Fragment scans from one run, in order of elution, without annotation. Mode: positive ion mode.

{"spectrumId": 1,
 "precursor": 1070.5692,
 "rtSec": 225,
 "m_z": [1070.5707,838.4260,263.1366,913.4974,951.5162,952.5265,244.1288,562.2805,376.2261,596.3054,529.2769,793.4009,840.4414,471.2559],
 "ab": [999,136,104,103,88,81,80,74,63,61,61,60,60,60]}

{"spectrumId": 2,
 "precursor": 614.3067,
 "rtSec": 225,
 "m_z": [244.1295,302.1480,251.1040,229.1192,229.1535,285.1550,357.2156,183.1499,262.1200,329.2165,614.3031,384.2171,328.2216,259.1284],
 "ab": [999,456,430,415,398,380,370,340,317,271,263,218,216,209]}

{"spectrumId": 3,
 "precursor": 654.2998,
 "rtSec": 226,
 "m_z": [171.1161,143.1212,270.1801,201.1245,371.2274,244.1267,229.1528,637.2452,203.0999,263.1430,225.1575,651.3394,173.1242,215.1385],
 "ab": [999,814,551,380,374,373,312,277,269,254,237,220,219,214]}

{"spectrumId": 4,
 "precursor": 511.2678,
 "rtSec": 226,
 "m_z": [284.1950,171.1145,157.1354,229.1535,185.1290,201.1245,397.2791,300.1525,285.1971,227.1744,143.1210,494.2649,199.1799,116.0734],
 "ab": [999,370,321,279,170,163,160,138,130,128,128,118,99,90]}

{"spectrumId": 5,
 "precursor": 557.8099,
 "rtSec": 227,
 "m_z": [217.1367,486.2907,245.1313,172.1174,247.1131,215.1394,487.2949,218.1407,272.1224,260.1952,228.1340,229.1543,201.0875,104.0574],
 "ab": [999,334,328,111,105,103,101,101,79,78,77,75,74,68]}

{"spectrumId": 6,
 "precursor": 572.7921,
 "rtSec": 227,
 "m_z": [357.2129,302.1462,229.1558,155.0838,215.1411,346.0858,358.2004,312.1909,226.1171,203.1389,213.1616,201.1239,342.2029,132.1049],
 "ab": [999,901,696,567,532,510,498,456,405,380,377,333,332,316]}

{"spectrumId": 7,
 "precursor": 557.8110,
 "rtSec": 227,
 "m_z": [217.1367,486.2892,245.1319,218.1389,172.1166,260.1964,487.2928,272.1235,316.1679,215.1387,227.1042,247.1140,340.1847,201.0878],
 "ab": [999,365,302,141,136,105,102,90,80,77,74,73,71,63]}

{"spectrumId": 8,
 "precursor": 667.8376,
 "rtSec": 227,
 "m_z": [357.2121,226.1192,358.2109,229.1543,203.1411,403.1945,155.0843,602.2897,667.8431,215.1380,602.7911,566.7684,284.1342,132.1052],
 "ab": [999,213,177,143,141,130,118,85,76,61,59,52,48,47]}

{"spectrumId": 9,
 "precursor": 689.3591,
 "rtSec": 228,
 "m_z": [262.1181,329.1805,159.0929,400.2523,428.2465,315.1633,245.0921,297.1548,258.1455,171.1144,143.1222,215.1393,247.1103,201.1239],
 "ab": [999,943,781,771,692,683,646,624,467,450,347,344,334,261]}

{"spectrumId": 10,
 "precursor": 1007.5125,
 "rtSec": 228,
 "m_z": [1007.5222,651.3121,652.3153,865.4915,229.1537,1005.5452,187.0867,315.1674,1005.4324,1004.4741,216.0965,676.3119,1003.4454,245.1387],
 "ab": [999,690,231,163,160,159,128,127,122,121,120,118,118,112]}

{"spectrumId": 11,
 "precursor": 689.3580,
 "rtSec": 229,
 "m_z": [400.2541,329.1822,297.1548,258.1435,159.0926,262.1194,247.1104,315.1668,245.0900,428.2493,239.1752,143.1218,171.1140,513.2972],
 "ab": [999,900,809,796,724,625,619,606,603,603,530,523,458,377]}

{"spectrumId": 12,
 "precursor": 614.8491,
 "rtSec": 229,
 "m_z": [285.1554,229.1542,384.2235,257.1605,286.1554,385.2244,172.0728,328.2243,215.1401,230.1574,229.1193,201.1256,612.3680,159.0934],
 "ab": [999,723,493,173,141,137,118,112,111,96,86,66,55,51]}

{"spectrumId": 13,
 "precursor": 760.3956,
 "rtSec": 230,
 "m_z": [499.2868,400.2169,471.2913,386.2010,262.1183,760.4001,685.3624,500.2890,159.0932,368.1920,242.1511,245.0925,244.1282,329.1806],
 "ab": [999,785,635,631,599,352,347,332,328,299,273,271,259,252]}

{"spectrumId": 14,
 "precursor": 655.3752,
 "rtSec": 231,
 "m_z": [471.2558,147.0790,260.1602,584.3410,472.2559,212.1058,201.1239,325.1844,296.1954,454.2289,513.3033,130.0534,385.2451,344.1776],
 "ab": [999,735,410,294,246,243,233,180,159,157,145,138,125,109]}

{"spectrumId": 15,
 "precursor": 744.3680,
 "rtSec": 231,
 "m_z": [529.2744,247.1116,515.2430,530.2844,402.1591,229.1541,248.1129,557.2651,283.1747,521.2278,331.1225,553.2954,742.3990,462.2299],
 "ab": [999,900,438,425,388,264,249,247,223,214,212,209,195,188]}

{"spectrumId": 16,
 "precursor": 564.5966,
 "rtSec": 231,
 "m_z": [302.1489,201.1230,237.1235,330.2023,229.1528,229.1173,120.0834,303.1519,129.1079,171.1156,211.1430,187.1098,243.1332,110.0752],
 "ab": [999,403,235,214,204,193,188,163,144,135,132,123,121,114]}

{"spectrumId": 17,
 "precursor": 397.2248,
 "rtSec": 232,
 "m_z": [129.1061,244.1273,226.1182,173.1313,120.0850,391.1953,159.0785,131.0841,84.0872,279.1722,373.1927,209.0916,86.1028,183.1141],
 "ab": [999,818,666,644,328,290,264,175,159,147,133,127,126,122]}

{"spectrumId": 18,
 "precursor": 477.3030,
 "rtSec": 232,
 "m_z": [199.1809,227.1755,284.1216,263.1375,397.2092,215.1391,218.1522,468.2419,86.1006,120.0849,331.2328,155.0841,200.1850,328.0942],
 "ab": [999,962,405,263,235,199,166,162,159,150,137,135,128,125]}

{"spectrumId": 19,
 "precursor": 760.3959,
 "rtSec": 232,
 "m_z": [400.2175,499.2853,262.1180,386.2045,471.2924,159.0923,229.1528,500.2915,685.3633,368.1900,329.1819,242.1508,244.1275,211.1429],
 "ab": [999,830,564,472,394,393,318,294,288,285,276,262,260,239]}

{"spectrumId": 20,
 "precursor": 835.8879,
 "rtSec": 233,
 "m_z": [835.8865,389.2152,520.2507,833.4042,635.2696,332.1235,522.1814,722.2988,326.2040,636.2712,704.3743,633.3374,791.4055,407.1571],
 "ab": [999,666,506,471,464,454,384,351,331,309,237,232,221,208]}

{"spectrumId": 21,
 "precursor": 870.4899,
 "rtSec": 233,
 "m_z": [585.3226,486.2565,286.1738,468.2417,586.3248,870.4941,385.2430,487.2581,469.2478,458.2599,557.3278,287.1814,286.1386,567.3071],
 "ab": [999,800,646,340,336,192,169,165,146,139,124,123,120,119]}

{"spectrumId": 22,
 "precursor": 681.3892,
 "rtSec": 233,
 "m_z": [485.2692,147.0779,260.1570,535.3218,229.1546,316.1859,226.1181,486.2745,263.1377,259.0945,130.0548,120.0837,456.2475,169.1003],
 "ab": [999,632,443,347,336,333,333,321,262,190,165,165,164,161]}

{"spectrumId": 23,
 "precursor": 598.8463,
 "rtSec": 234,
 "m_z": [242.1498,157.1346,327.2376,185.1294,355.2313,455.2141,143.1207,489.2680,120.0840,86.1011,275.1713,243.1486,229.1576,183.1490],
 "ab": [999,589,404,372,242,169,159,137,131,131,120,117,112,99]}

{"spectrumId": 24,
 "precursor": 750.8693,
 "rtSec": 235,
 "m_z": [344.1797,201.1253,173.1318,263.1399,748.3718,522.2300,748.4155,215.1440,187.1076,750.8644,507.2496,489.2230,410.2021,524.2329],
 "ab": [999,553,342,255,235,224,222,221,218,217,212,207,178,171]}

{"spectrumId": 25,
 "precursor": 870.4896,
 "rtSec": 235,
 "m_z": [486.2557,585.3233,286.1742,468.2519,586.3229,458.2612,487.2562,557.3434,300.1892,415.2188,244.1319,316.1488,215.1345,279.1345],
 "ab": [999,955,770,260,259,186,175,163,140,140,136,136,131,131]}

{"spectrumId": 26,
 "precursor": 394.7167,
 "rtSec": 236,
 "m_z": [120.0848,242.1466,226.1162,86.1024,110.0731,199.1790,197.1305,370.2074,299.1707,279.1732,171.1155,276.1346,129.1045,201.1104],
 "ab": [999,625,471,385,320,312,279,275,271,243,224,216,207,203]}

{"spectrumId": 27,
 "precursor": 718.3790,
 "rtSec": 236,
 "m_z": [215.1391,270.1779,171.1145,229.1178,286.1389,229.1534,371.2283,399.2187,456.2528,357.1765,143.1216,541.3351,569.3292,243.1338],
 "ab": [999,661,638,532,473,471,462,452,439,418,398,397,379,373]}

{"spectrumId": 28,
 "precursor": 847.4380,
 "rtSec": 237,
 "m_z": [244.1295,847.4427,387.1848,359.1904,615.2974,728.3743,274.1029,500.2668,461.2625,501.2665,245.1299,616.3051,286.1420,729.3869],
 "ab": [999,695,457,405,400,385,382,332,229,178,168,160,151,134]}

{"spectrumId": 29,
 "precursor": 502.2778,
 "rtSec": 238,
 "m_z": [110.0746,374.2120,129.1051,175.1204,195.0885,227.1028,201.1229,226.1196,199.1071,86.1009,240.1324,120.0822,159.0959,185.1294],
 "ab": [999,966,913,778,671,599,568,521,512,508,481,463,450,392]}

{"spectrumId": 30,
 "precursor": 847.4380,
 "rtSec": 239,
 "m_z": [387.1851,847.4435,274.1031,500.2666,244.1282,359.1885,615.2989,728.3773,229.1590,399.2233,597.2790,461.2589,360.1893,472.2664],
 "ab": [999,926,533,488,479,474,474,439,348,302,284,248,221,209]}

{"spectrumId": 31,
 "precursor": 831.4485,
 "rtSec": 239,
 "m_z": [831.4444,829.4755,829.4349,589.2979,828.4543,326.2030,229.1527,828.5062,590.3027,358.1946,827.4534,511.2813,244.1293,571.3002],
 "ab": [999,343,338,335,208,201,195,194,191,188,181,162,119,117]}

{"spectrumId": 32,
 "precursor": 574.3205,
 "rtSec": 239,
 "m_z": [229.1553,120.0842,199.1104,171.1145,185.1653,229.1212,346.1742,227.1741,129.1019,155.0841,110.0718,215.1391,183.1476,201.1212],
 "ab": [999,606,481,360,274,204,200,193,153,152,151,151,150,148]}

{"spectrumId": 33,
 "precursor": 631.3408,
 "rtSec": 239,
 "m_z": [229.1552,201.1249,217.1362,240.0973,120.0840,272.1620,445.2517,399.2264,159.0931,258.1073,110.0730,183.1504,427.2297,254.1461],
 "ab": [999,566,511,488,471,422,396,371,339,336,335,318,309,292]}

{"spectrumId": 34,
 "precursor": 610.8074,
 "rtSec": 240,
 "m_z": [159.0935,316.1284,288.1320,373.1490,215.1400,187.0732,227.1015,502.1954,294.1812,129.1087,229.1516,272.1683,263.1368,201.1243],
 "ab": [999,272,272,257,252,250,233,172,150,149,146,134,132,130]}

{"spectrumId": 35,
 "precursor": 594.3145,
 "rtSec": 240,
 "m_z": [277.1179,120.0835,316.1624,463.2139,594.3101,243.1320,364.1472,217.1377,229.1543,408.2125,245.1318,169.1338,249.1211,261.1475],
 "ab": [999,745,714,579,513,501,495,425,408,333,326,282,251,249]}

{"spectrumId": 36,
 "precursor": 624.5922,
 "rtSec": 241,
 "m_z": [622.0266,361.6904,623.0327,418.2317,468.7557,469.2559,362.1889,374.2126,326.1712,418.7345,519.2823,459.7483,129.1056,554.2817],
 "ab": [999,202,172,145,143,95,85,72,66,59,56,51,48,46]}

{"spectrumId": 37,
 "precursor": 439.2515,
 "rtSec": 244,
 "m_z": [345.2265,177.0562,86.1024,175.1185,265.1565,226.1169,129.1059,157.1335,136.0781,232.1436,215.1153,110.0736,102.0592,159.0930],
 "ab": [999,933,550,514,495,490,474,443,335,317,312,283,258,239]}

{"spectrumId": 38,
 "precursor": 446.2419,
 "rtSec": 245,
 "m_z": [237.1341,159.0926,204.1341,390.2119,129.1048,220.1091,166.0620,350.2175,110.0757,170.0627,132.0832,209.1390,391.2170,251.1489],
 "ab": [999,809,760,630,617,336,330,303,248,222,218,215,213,212]}

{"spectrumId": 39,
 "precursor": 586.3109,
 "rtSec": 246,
 "m_z": [185.1655,213.1615,86.1009,120.0850,173.0885,147.1152,129.1019,462.2661,145.0996,215.1394,191.1210,186.1728,147.0817,229.1532],
 "ab": [999,246,183,148,118,116,112,105,98,92,90,73,70,64]}

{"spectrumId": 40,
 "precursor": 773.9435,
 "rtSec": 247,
 "m_z": [480.2758,481.2786,462.2654,516.2974,498.2870,482.2767,463.2686,517.3006,499.2883,126.0249,355.2589,337.2496,464.2635,518.2998],
 "ab": [999,307,287,196,187,82,76,57,55,30,28,25,22,18]}

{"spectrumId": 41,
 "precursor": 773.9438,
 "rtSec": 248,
 "m_z": [480.2758,481.2790,462.2650,498.2859,516.2970,482.2770,463.2676,499.2891,126.0244,337.2512,517.3007,355.2620,464.2661,483.2780],
 "ab": [999,273,205,140,127,73,66,45,33,29,28,26,16,13]}

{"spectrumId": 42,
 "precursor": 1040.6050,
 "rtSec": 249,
 "m_z": [480.2753,1031.5857,516.2977,1032.6002,481.2783,538.2782,1033.5906,498.2871,517.2969,482.2771,499.2917,533.3235,539.2711,1034.5890],
 "ab": [999,704,596,390,321,254,191,189,186,141,109,97,90,68]}

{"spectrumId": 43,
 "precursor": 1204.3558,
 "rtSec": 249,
 "m_z": [1031.5922,1032.5886,480.2781,516.2960,1033.5864,481.2819,498.2849,517.2975,482.2686,1034.6012,518.2917,462.2624,480.2144,499.2942],
 "ab": [999,670,661,418,354,188,155,139,130,120,73,71,58,56]}

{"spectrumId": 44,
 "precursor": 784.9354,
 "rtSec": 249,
 "m_z": [480.2762,538.2797,481.2787,462.2656,516.2960,498.2895,539.2800,482.2792,517.2989,463.2679,533.3234,499.2884,337.2505,540.2761],
 "ab": [999,354,319,252,216,210,94,90,77,53,48,48,44,38]}

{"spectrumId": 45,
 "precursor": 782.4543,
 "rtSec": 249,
 "m_z": [480.2760,481.2785,538.2795,516.2965,462.2632,498.2851,539.2822,482.2761,499.2881,533.3258,517.3025,463.2684,355.2606,518.3022],
 "ab": [999,286,240,217,211,159,79,67,66,64,64,45,32,31]}

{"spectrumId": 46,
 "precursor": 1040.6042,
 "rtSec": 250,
 "m_z": [480.2756,1031.5859,516.2936,1032.5951,481.2787,498.2833,1033.5901,538.2836,533.3189,462.2681,482.2756,517.2986,1034.5995,534.3264],
 "ab": [999,868,536,528,345,321,292,206,136,118,115,102,74,67]}

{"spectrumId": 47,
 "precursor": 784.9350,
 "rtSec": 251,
 "m_z": [480.2755,481.2803,498.2877,516.2985,538.2775,462.2623,482.2758,517.2975,499.2906,533.3212,539.2861,463.2721,355.2589,337.2483],
 "ab": [999,339,264,262,250,229,88,82,79,78,70,66,43,34]}

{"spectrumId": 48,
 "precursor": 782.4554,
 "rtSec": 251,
 "m_z": [480.2763,481.2782,498.2875,516.2968,538.2781,462.2629,482.2762,499.2912,533.3227,463.2700,517.2963,539.2868,514.2812,518.3077],
 "ab": [999,314,282,272,217,215,92,85,68,65,59,56,51,31]}

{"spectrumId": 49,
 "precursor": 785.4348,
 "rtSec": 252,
 "m_z": [480.2751,481.2777,538.2771,498.2847,462.2651,516.2961,482.2756,517.2999,539.2818,463.2712,499.2909,533.3223,540.2781,126.0252],
 "ab": [999,274,272,224,223,191,87,80,70,63,57,56,49,47]}

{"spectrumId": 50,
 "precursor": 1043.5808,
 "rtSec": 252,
 "m_z": [480.2769,1031.5901,1032.5955,516.2966,481.2784,498.2888,538.2787,1033.5887,539.2814,533.3193,514.2775,462.2657,500.2900,532.3057],
 "ab": [999,637,356,340,310,250,206,169,130,120,106,101,77,77]}

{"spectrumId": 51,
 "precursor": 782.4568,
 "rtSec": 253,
 "m_z": [480.2758,498.2866,481.2786,462.2648,516.2957,538.2782,482.2768,514.2822,533.3247,499.2885,496.2666,539.2860,517.2999,126.0239],
 "ab": [999,287,281,201,193,171,96,90,85,82,60,59,51,42]}

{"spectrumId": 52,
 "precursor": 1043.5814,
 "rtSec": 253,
 "m_z": [480.2766,1031.5917,1032.5927,1033.5911,516.2949,498.2876,481.2798,538.2787,514.2803,1034.6000,462.2666,515.2919,1029.5664,1030.5801],
 "ab": [999,749,435,339,301,279,268,252,245,118,113,108,103,102]}

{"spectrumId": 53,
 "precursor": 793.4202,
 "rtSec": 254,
 "m_z": [480.2774,481.2786,538.2804,498.2772,462.2560,516.2979,482.2662,539.2824,496.2701,514.2847,357.2154,517.2902,337.2530,478.2559],
 "ab": [999,416,336,231,218,210,134,133,131,94,74,72,71,71]}

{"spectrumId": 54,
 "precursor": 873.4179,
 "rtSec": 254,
 "m_z": [572.2205,643.2558,501.1821,388.0969,480.2729,573.2191,473.1855,502.1858,644.2512,462.2637,86.1011,481.2762,126.0277,229.1581],
 "ab": [999,760,717,543,348,341,317,206,172,166,159,143,140,125]}

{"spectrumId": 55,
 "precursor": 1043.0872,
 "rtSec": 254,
 "m_z": [480.2739,1031.5851,516.2980,1032.5925,481.2838,514.2793,498.2865,538.2836,1033.5870,517.2960,462.2721,1029.5786,499.2939,533.3257],
 "ab": [999,706,389,354,354,348,343,299,265,158,147,138,117,115]}

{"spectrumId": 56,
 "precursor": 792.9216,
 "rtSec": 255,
 "m_z": [480.2764,462.2661,481.2782,498.2864,538.2734,516.2881,496.2738,482.2759,500.2851,517.3032,514.2830,533.3072,463.2606,497.2735],
 "ab": [999,348,269,242,241,145,123,96,91,87,86,85,83,76]}

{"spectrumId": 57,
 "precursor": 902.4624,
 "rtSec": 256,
 "m_z": [357.2115,480.2743,358.2203,498.2910,902.4655,462.2673,226.1169,359.2316,481.2676,726.3770,126.0239,836.9160,326.1983,227.1226],
 "ab": [999,187,176,64,61,60,57,55,44,43,41,35,32,31]}

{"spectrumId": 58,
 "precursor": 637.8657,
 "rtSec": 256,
 "m_z": [227.1758,314.1692,326.2424,199.1808,229.1553,413.2388,425.3095,286.1732,296.1615,489.3065,327.2438,228.1780,86.1009,171.1524],
 "ab": [999,847,633,541,469,354,162,153,140,128,126,110,95,90]}

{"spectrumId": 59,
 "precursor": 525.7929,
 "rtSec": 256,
 "m_z": [480.2721,462.2658,126.0234,337.2504,229.1522,355.2632,148.0060,302.1498,284.1947,502.2527,481.2729,463.2658,482.2665,503.2635],
 "ab": [999,574,361,355,305,274,270,225,214,204,196,179,164,163]}

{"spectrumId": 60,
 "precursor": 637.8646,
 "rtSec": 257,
 "m_z": [227.1748,199.1801,326.2418,314.1708,228.1792,425.3090,199.1458,327.2434,229.1538,413.2347,171.1521,489.3040,588.3776,86.1023],
 "ab": [999,589,574,260,203,184,141,131,124,102,85,80,78,72]}

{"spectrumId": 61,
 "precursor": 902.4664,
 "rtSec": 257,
 "m_z": [357.2115,480.2747,358.2148,514.2782,481.2829,229.1566,226.1254,359.2162,637.8658,462.2646,516.2966,538.2748,470.2971,244.1181],
 "ab": [999,219,168,81,74,71,63,53,51,49,47,46,44,40]}

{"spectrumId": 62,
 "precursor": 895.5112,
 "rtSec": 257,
 "m_z": [637.8661,638.3748,480.2776,462.2666,326.2455,588.3700,638.8635,481.2824,425.3015,688.3610,478.2554,227.1743,687.3474,516.2755],
 "ab": [999,395,262,223,216,178,157,154,152,124,122,110,108,101]}

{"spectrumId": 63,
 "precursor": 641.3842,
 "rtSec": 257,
 "m_z": [227.1755,199.1799,229.1527,314.1704,175.1214,199.1456,296.1569,211.1435,228.1815,200.1830,86.1010,286.1770,213.1597,201.0907],
 "ab": [999,820,614,432,271,220,204,202,192,158,154,153,145,142]}

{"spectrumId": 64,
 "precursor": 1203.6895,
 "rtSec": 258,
 "m_z": [1031.5911,1032.5928,480.2733,1029.5834,1033.5753,514.2831,516.3058,498.2852,481.2828,1030.5708,1034.5782,496.2681,517.2983,515.2952],
 "ab": [999,685,591,423,326,310,295,279,241,206,133,112,112,88]}

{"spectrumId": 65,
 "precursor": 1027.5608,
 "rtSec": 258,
 "m_z": [480.2766,496.2716,514.2821,498.2862,462.2643,481.2802,516.2961,478.2598,497.2744,515.2861,499.2897,463.2672,460.2498,479.2639],
 "ab": [999,343,258,231,180,158,101,91,90,74,36,34,28,24]}

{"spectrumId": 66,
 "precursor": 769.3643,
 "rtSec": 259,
 "m_z": [480.2779,462.2654,126.0249,496.2704,478.2630,593.3307,591.3170,481.2784,337.2490,460.2512,335.2361,355.2577,497.2746,594.3358],
 "ab": [999,489,315,284,208,205,189,156,149,139,112,109,95,90]}

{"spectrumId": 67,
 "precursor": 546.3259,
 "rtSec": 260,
 "m_z": [263.1380,159.0962,264.1415,136.0804,200.1398,171.1148,86.1012,147.1184,130.0711,143.1285,156.0852,187.0884,427.1938,243.1289],
 "ab": [999,276,218,137,126,116,114,112,102,100,95,88,84,75]}

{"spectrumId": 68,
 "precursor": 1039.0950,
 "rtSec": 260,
 "m_z": [480.2777,1031.5903,1032.5936,496.2773,516.2991,481.2777,514.2820,498.2852,1029.5679,538.2812,482.2725,1033.6019,536.2623,499.2904],
 "ab": [999,912,655,457,406,400,383,356,308,277,272,269,208,192]}

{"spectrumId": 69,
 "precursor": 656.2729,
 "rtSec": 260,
 "m_z": [263.1376,136.0782,264.1412,217.1334,231.0781,215.1426,137.0835,243.1364,262.1427,385.2347,554.2245,413.2341,211.1422,300.1528],
 "ab": [999,703,110,92,78,76,73,64,53,52,48,46,42,41]}

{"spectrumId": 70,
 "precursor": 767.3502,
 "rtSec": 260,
 "m_z": [480.2792,767.3544,496.2733,462.2614,481.2804,463.2708,498.2850,478.2619,591.3118,539.2866,360.0948,320.1566,593.3361,126.0230],
 "ab": [999,396,379,287,218,192,180,155,144,123,120,119,115,107]}

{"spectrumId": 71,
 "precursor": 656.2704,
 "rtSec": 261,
 "m_z": [136.0787,263.1387,227.1023,227.1727,215.1421,300.1556,231.0808,199.1806,264.1414,213.1606,240.1309,217.1332,87.1028,301.1586],
 "ab": [999,963,109,108,103,101,94,89,89,86,84,75,71,71]}

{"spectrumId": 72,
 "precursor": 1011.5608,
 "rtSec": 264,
 "m_z": [496.2711,480.2733,497.2762,478.2592,498.2809,462.2675,464.2811,481.2765,514.2786,479.2619,126.0252,460.2469,463.2648,482.2874],
 "ab": [999,655,370,246,231,176,144,109,74,70,68,60,55,54]}

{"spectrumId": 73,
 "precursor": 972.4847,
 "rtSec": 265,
 "m_z": [643.2551,756.3376,644.2591,572.2198,501.1806,855.4086,431.1930,573.2155,247.1093,496.2721,388.0943,284.1992,480.2722,856.4067],
 "ab": [999,612,492,376,339,294,277,197,194,187,167,164,155,134]}

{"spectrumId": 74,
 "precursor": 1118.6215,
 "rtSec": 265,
 "m_z": [531.2548,1118.6248,532.2587,694.3164,588.3741,695.3260,425.3107,533.2587,972.5581,793.3875,589.3720,560.3791,496.2748,685.4327],
 "ab": [999,657,310,192,111,61,55,47,47,45,42,36,33,29]}

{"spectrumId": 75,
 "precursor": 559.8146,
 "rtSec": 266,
 "m_z": [227.1760,248.1238,147.0790,531.2545,199.1794,326.2420,284.1389,130.0528,425.3101,385.1858,256.1440,159.0938,230.1137,513.2485],
 "ab": [999,840,693,665,654,447,326,319,308,239,235,197,179,169]}

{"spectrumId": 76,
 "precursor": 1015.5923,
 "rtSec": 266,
 "m_z": [480.2757,496.2706,464.2818,498.2845,481.2789,462.2642,465.2837,497.2751,482.2899,478.2586,499.2912,516.2976,466.2847,514.2830],
 "ab": [999,939,898,430,309,277,273,249,239,149,145,144,122,104]}

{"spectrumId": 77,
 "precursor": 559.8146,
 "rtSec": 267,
 "m_z": [248.1245,227.1787,199.1815,147.0776,326.2417,284.1380,531.2536,385.1882,130.0620,256.1418,425.3121,263.1385,532.2577,230.1119],
 "ab": [999,896,785,727,436,357,319,313,252,248,245,198,172,159]}

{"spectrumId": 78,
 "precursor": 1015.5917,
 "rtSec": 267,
 "m_z": [480.2759,464.2812,462.2645,498.2860,496.2714,481.2779,516.2961,463.2687,465.2819,482.2887,499.2891,478.2601,497.2760,514.2806],
 "ab": [999,722,708,615,440,308,300,219,209,202,183,169,135,83]}

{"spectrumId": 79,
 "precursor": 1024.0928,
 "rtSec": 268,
 "m_z": [498.2854,516.2965,462.2641,480.2769,1015.5845,499.2885,481.2802,514.2822,517.3027,1016.5974,496.2700,478.2571,1017.5845,464.2767],
 "ab": [999,972,609,498,395,365,280,228,208,179,163,156,153,145]}

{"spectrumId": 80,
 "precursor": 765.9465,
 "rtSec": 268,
 "m_z": [462.2654,480.2757,498.2878,516.2960,463.2671,464.2780,481.2799,499.2901,517.2976,337.2518,478.2562,500.2912,465.2777,482.2796],
 "ab": [999,881,754,541,311,260,252,203,134,129,108,107,102,95]}

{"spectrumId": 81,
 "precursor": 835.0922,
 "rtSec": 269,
 "m_z": [203.1024,462.2707,480.2747,481.2906,350.1671,337.2474,463.2604,230.1137,217.1138,352.1580,516.3035,605.2896,464.2640,319.2359],
 "ab": [999,561,234,123,121,117,101,87,81,77,75,65,64,64]}

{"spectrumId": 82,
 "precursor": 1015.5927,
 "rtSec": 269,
 "m_z": [462.2644,480.2756,498.2873,463.2688,516.2977,481.2788,499.2908,464.2754,337.2509,482.2739,500.2903,517.2979,465.2864,496.2748],
 "ab": [999,706,534,328,263,201,161,135,88,71,70,68,35,25]}

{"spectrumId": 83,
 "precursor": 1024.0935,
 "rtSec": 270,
 "m_z": [516.2969,498.2844,480.2763,1015.5968,517.2971,1016.6070,462.2641,499.2916,481.2780,500.2863,1017.6105,518.2992,463.2688,496.2663],
 "ab": [999,759,428,382,352,312,310,246,144,80,78,78,75,71]}

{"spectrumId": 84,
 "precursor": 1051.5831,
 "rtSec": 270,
 "m_z": [1031.5911,516.2988,1032.5990,533.3223,498.2879,1033.6003,480.2753,462.2659,517.3014,534.3300,538.2787,1034.5854,499.2925,463.2738],
 "ab": [999,640,586,521,460,304,274,270,235,151,110,109,101,98]}

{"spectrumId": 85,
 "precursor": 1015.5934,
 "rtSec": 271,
 "m_z": [462.2663,480.2759,498.2865,516.2966,463.2679,481.2781,499.2896,464.2785,517.2972,337.2451,482.2820,500.2917,483.2903,1015.5927],
 "ab": [999,908,670,346,317,308,199,132,102,82,71,59,34,28]}

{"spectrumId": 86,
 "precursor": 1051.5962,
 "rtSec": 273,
 "m_z": [1031.5956,1032.5944,516.2966,533.3201,498.2877,1033.5941,462.2641,538.2761,480.2780,534.3240,517.3016,1034.5952,518.3036,499.2918],
 "ab": [999,781,654,583,402,349,252,195,191,174,169,142,121,112]}

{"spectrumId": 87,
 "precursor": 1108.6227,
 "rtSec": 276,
 "m_z": [593.3348,591.3143,594.3325,595.3399,462.2673,592.3195,516.3027,498.2854,1031.6071,480.2809,596.3413,1032.6024,337.2498,517.3267],
 "ab": [999,315,290,189,169,114,109,97,95,89,87,81,77,66]}

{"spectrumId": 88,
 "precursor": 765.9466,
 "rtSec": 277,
 "m_z": [462.2651,498.2850,480.2777,516.2957,463.2671,464.2740,499.2928,481.2816,517.3050,337.2510,500.2946,482.2909,465.2842,466.2600],
 "ab": [999,616,598,319,303,232,201,131,104,76,61,57,31,28]}

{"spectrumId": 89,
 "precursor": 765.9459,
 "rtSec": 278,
 "m_z": [462.2645,480.2764,498.2861,463.2697,516.2952,464.2731,481.2799,499.2887,517.2988,482.2871,337.2516,465.2830,500.2921,538.2820],
 "ab": [999,875,788,452,445,335,257,228,158,109,101,96,87,44]}

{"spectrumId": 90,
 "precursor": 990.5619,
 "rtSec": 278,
 "m_z": [403.1957,588.3690,462.2653,425.3100,566.2585,990.5548,463.2682,326.2453,480.2654,489.3073,498.2849,567.2642,426.3172,560.3931],
 "ab": [999,635,619,358,256,231,211,197,195,191,184,183,174,172]}

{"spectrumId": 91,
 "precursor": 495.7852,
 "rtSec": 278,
 "m_z": [462.2652,337.2504,126.0246,227.1423,463.2687,319.2411,480.2755,208.0641,338.2560,227.1801,241.1949,199.1491,209.1317,213.1661],
 "ab": [999,499,157,156,151,121,96,93,85,84,63,52,42,41]}

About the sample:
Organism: Mus musculus
Mass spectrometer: maXis 4G
Preparation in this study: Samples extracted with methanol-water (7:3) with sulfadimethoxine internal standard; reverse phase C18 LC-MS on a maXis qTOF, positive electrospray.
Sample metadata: extract: methanol-water (7:3); material: duodenum; treatment: taurocholic acid gavage
Data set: Bile acids gavage experiment
